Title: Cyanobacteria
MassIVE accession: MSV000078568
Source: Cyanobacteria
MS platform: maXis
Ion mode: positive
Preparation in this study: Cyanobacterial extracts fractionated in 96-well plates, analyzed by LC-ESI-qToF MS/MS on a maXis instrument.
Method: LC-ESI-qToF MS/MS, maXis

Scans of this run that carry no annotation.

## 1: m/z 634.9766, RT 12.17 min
1) 51.073 (7.7)
2) 90.997 (8.9)
3) 159.001 (36.0)
4) 159.057 (9.9)
5) 206.130 (8.9)
6) 218.961 (7.7)
7) 227.006 (99.0)
8) 228.009 (12.7)
9) 229.019 (7.5)
10) 295.014 (9.4)
11) 310.910 (7.7)
12) 313.358 (8.0)
13) 362.094 (10.0)
14) 363.014 (100.0)
15) 363.109 (7.7)
16) 364.022 (21.4)
17) 365.020 (9.7)
18) 368.726 (8.4)
19) 431.018 (77.1)
20) 432.032 (9.9)
21) 436.969 (7.7)
22) 499.023 (13.9)
23) 567.013 (12.7)
24) 569.528 (11.0)
25) 631.640 (29.4)
26) 632.281 (9.5)
27) 632.647 (32.9)
28) 633.281 (8.0)

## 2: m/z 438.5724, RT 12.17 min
1) 218.179 (67.6)
2) 254.943 (58.8)
3) 302.253 (69.1)
4) 315.229 (54.4)
5) 371.252 (100.0)
6) 372.266 (61.8)
7) 396.249 (67.6)
8) 431.006 (63.2)
9) 436.470 (52.9)

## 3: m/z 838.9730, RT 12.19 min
1) 159.001 (16.5)
2) 189.163 (6.7)
3) 205.941 (7.7)
4) 213.194 (6.3)
5) 227.006 (100.0)
6) 228.009 (11.3)
7) 242.983 (6.6)
8) 295.004 (11.0)
9) 363.017 (14.9)
10) 407.000 (8.2)
11) 431.021 (45.3)
12) 432.019 (5.7)
13) 499.029 (19.8)
14) 540.383 (5.9)
15) 567.027 (70.3)
16) 567.101 (7.3)
17) 568.021 (7.7)
18) 569.038 (6.6)
19) 590.846 (6.6)
20) 635.033 (23.2)
21) 636.037 (6.1)
22) 703.038 (47.1)
23) 703.256 (5.7)
24) 705.031 (5.7)
25) 706.807 (7.7)
26) 707.812 (9.9)
27) 771.037 (16.7)
28) 835.827 (6.1)

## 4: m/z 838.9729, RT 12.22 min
1) 158.883 (8.5)
2) 158.961 (36.9)
3) 216.924 (6.1)
4) 218.920 (6.6)
5) 226.950 (100.0)
6) 233.077 (8.1)
7) 243.936 (8.5)
8) 291.206 (5.8)
9) 294.942 (12.1)
10) 316.348 (6.0)
11) 362.925 (29.2)
12) 378.911 (6.1)
13) 430.914 (52.6)
14) 438.254 (7.0)
15) 441.288 (9.3)
16) 498.896 (15.5)
17) 566.891 (63.4)
18) 567.890 (7.0)
19) 593.294 (6.8)
20) 634.873 (21.5)
21) 702.863 (72.8)
22) 703.868 (15.0)
23) 706.632 (18.0)
24) 707.633 (6.4)
25) 712.888 (6.1)
26) 770.860 (21.2)
27) 771.885 (8.6)
28) 788.530 (6.1)

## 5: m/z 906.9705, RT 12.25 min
1) 132.915 (6.5)
2) 158.963 (27.2)
3) 217.959 (6.8)
4) 226.951 (100.0)
5) 227.955 (9.6)
6) 294.941 (12.3)
7) 333.238 (6.9)
8) 362.929 (37.4)
9) 363.928 (7.0)
10) 364.237 (6.9)
11) 369.104 (6.8)
12) 430.917 (16.2)
13) 494.567 (10.9)
14) 498.899 (14.1)
15) 503.189 (8.5)
16) 508.530 (7.8)
17) 538.871 (7.9)
18) 566.895 (14.7)
19) 567.888 (8.6)
20) 628.240 (7.0)
21) 633.234 (9.9)
22) 634.874 (11.8)
23) 702.868 (27.8)
24) 770.849 (24.0)
25) 838.838 (8.0)
26) 841.748 (9.2)
27) 903.557 (7.3)
28) 904.576 (9.4)

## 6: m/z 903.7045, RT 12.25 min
1) 101.101 (11.6)
2) 158.963 (18.9)
3) 226.950 (100.0)
4) 294.947 (10.9)
5) 349.190 (10.1)
6) 351.167 (9.7)
7) 361.178 (9.7)
8) 362.929 (25.5)
9) 430.916 (31.5)
10) 463.371 (9.7)
11) 466.148 (10.1)
12) 498.900 (13.1)
13) 566.885 (17.6)
14) 567.916 (12.9)
15) 575.267 (10.1)
16) 605.248 (27.7)
17) 628.924 (10.5)
18) 634.875 (32.4)
19) 635.873 (15.0)
20) 663.308 (9.9)
21) 702.860 (23.2)
22) 718.662 (10.1)
23) 770.855 (21.0)
24) 771.840 (9.7)
25) 838.838 (14.8)
26) 839.829 (9.9)
27) 901.540 (11.2)
28) 901.626 (14.8)

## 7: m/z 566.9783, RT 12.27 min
1) 91.003 (7.2)
2) 112.915 (7.1)
3) 137.060 (4.4)
4) 156.990 (4.6)
5) 157.025 (4.6)
6) 159.004 (42.8)
7) 160.005 (8.5)
8) 179.026 (5.0)
9) 222.016 (5.2)
10) 227.011 (100.0)
11) 227.046 (5.4)
12) 295.015 (27.9)
13) 297.020 (5.6)
14) 299.056 (4.9)
15) 333.245 (4.3)
16) 360.444 (5.5)
17) 363.022 (88.7)
18) 364.015 (14.7)
19) 364.058 (5.3)
20) 431.027 (56.3)
21) 432.023 (4.3)
22) 433.035 (6.6)
23) 457.358 (5.0)
24) 495.725 (6.5)
25) 499.026 (7.0)
26) 510.724 (5.0)
27) 530.669 (7.7)
28) 564.004 (5.0)

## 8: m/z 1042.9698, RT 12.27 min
1) 90.906 (10.8)
2) 159.006 (30.1)
3) 167.046 (10.6)
4) 227.010 (100.0)
5) 228.030 (12.9)
6) 273.212 (12.2)
7) 281.266 (11.7)
8) 295.016 (24.6)
9) 363.018 (59.5)
10) 364.031 (11.7)
11) 406.988 (12.6)
12) 420.998 (12.0)
13) 431.028 (57.7)
14) 457.371 (10.6)
15) 494.695 (16.6)
16) 495.704 (16.6)
17) 499.034 (14.3)
18) 508.702 (11.3)
19) 523.729 (16.3)
20) 567.042 (21.6)
21) 635.043 (23.4)
22) 655.078 (11.7)
23) 703.047 (12.2)
24) 704.067 (15.2)
25) 771.056 (47.4)
26) 813.760 (10.8)
27) 907.055 (24.4)
28) 1009.585 (11.7)

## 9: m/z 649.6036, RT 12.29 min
1) 91.022 (16.9)
2) 107.000 (18.8)
3) 159.051 (30.1)
4) 200.133 (18.8)
5) 213.232 (17.3)
6) 227.068 (82.4)
7) 228.076 (17.3)
8) 262.090 (21.4)
9) 295.088 (20.7)
10) 352.091 (17.7)
11) 353.010 (16.2)
12) 365.413 (16.5)
13) 379.090 (16.5)
14) 379.111 (19.9)
15) 379.447 (18.8)
16) 380.101 (26.7)
17) 409.488 (16.9)
18) 418.176 (22.9)
19) 431.139 (25.2)
20) 448.133 (25.9)
21) 450.549 (18.4)
22) 502.760 (19.5)
23) 516.001 (17.3)
24) 516.137 (19.2)
25) 541.697 (16.5)
26) 646.827 (17.3)
27) 647.770 (100.0)
28) 647.837 (31.2)

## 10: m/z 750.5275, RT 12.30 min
1) 137.991 (8.6)
2) 159.044 (13.2)
3) 197.145 (8.3)
4) 205.258 (8.5)
5) 222.212 (11.8)
6) 227.067 (25.0)
7) 233.203 (8.8)
8) 263.258 (9.4)
9) 312.099 (8.5)
10) 477.889 (7.5)
11) 486.690 (9.4)
12) 494.796 (7.3)
13) 499.150 (7.7)
14) 519.961 (7.7)
15) 547.095 (8.8)
16) 615.148 (9.2)
17) 679.981 (7.7)
18) 682.766 (7.5)
19) 695.229 (7.7)
20) 698.146 (7.3)
21) 709.749 (100.0)
22) 710.744 (57.7)
23) 711.750 (63.3)
24) 712.747 (28.2)
25) 714.766 (7.5)
26) 747.008 (7.7)
27) 747.238 (19.5)
28) 748.234 (16.7)

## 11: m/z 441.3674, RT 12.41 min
1) 227.067 (25.0)
2) 342.883 (21.6)
3) 371.355 (40.4)
4) 438.362 (25.0)
5) 438.723 (100.0)
6) 438.860 (15.3)
7) 439.728 (95.4)

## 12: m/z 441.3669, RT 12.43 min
1) 98.944 (82.6)
2) 158.155 (76.1)
3) 159.005 (97.8)
4) 208.154 (100.0)
5) 227.009 (93.4)
6) 356.659 (97.8)
7) 371.247 (84.8)
8) 371.283 (84.8)
9) 387.219 (80.4)
10) 389.258 (89.1)
11) 438.669 (78.3)
12) 438.753 (71.7)

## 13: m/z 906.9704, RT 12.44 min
1) 159.003 (13.2)
2) 164.085 (6.3)
3) 227.007 (100.0)
4) 228.008 (5.3)
5) 283.243 (5.7)
6) 295.011 (9.1)
7) 349.299 (5.7)
8) 350.062 (5.1)
9) 362.900 (5.2)
10) 363.016 (26.2)
11) 373.311 (5.1)
12) 430.757 (5.2)
13) 431.023 (16.8)
14) 476.436 (5.3)
15) 494.680 (13.1)
16) 499.015 (9.5)
17) 500.326 (5.3)
18) 575.433 (6.7)
19) 635.034 (46.0)
20) 636.029 (5.7)
21) 657.074 (5.5)
22) 662.469 (7.0)
23) 703.048 (13.4)
24) 771.040 (17.7)
25) 772.043 (6.4)
26) 818.026 (5.4)
27) 839.948 (6.3)
28) 904.790 (6.5)

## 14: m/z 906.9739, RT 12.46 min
1) 158.961 (12.9)
2) 226.951 (100.0)
3) 227.950 (8.9)
4) 228.950 (5.6)
5) 243.946 (5.7)
6) 294.942 (13.0)
7) 328.801 (6.2)
8) 362.927 (12.4)
9) 430.912 (22.1)
10) 441.296 (5.7)
11) 494.560 (6.8)
12) 498.908 (22.9)
13) 548.313 (5.9)
14) 555.248 (6.3)
15) 566.895 (16.5)
16) 567.228 (6.4)
17) 567.910 (5.6)
18) 572.964 (5.8)
19) 576.284 (5.5)
20) 599.501 (5.9)
21) 607.247 (8.6)
22) 634.876 (27.3)
23) 646.534 (5.7)
24) 702.479 (7.2)
25) 702.863 (44.0)
26) 770.852 (41.9)
27) 903.556 (9.7)
28) 904.564 (14.1)
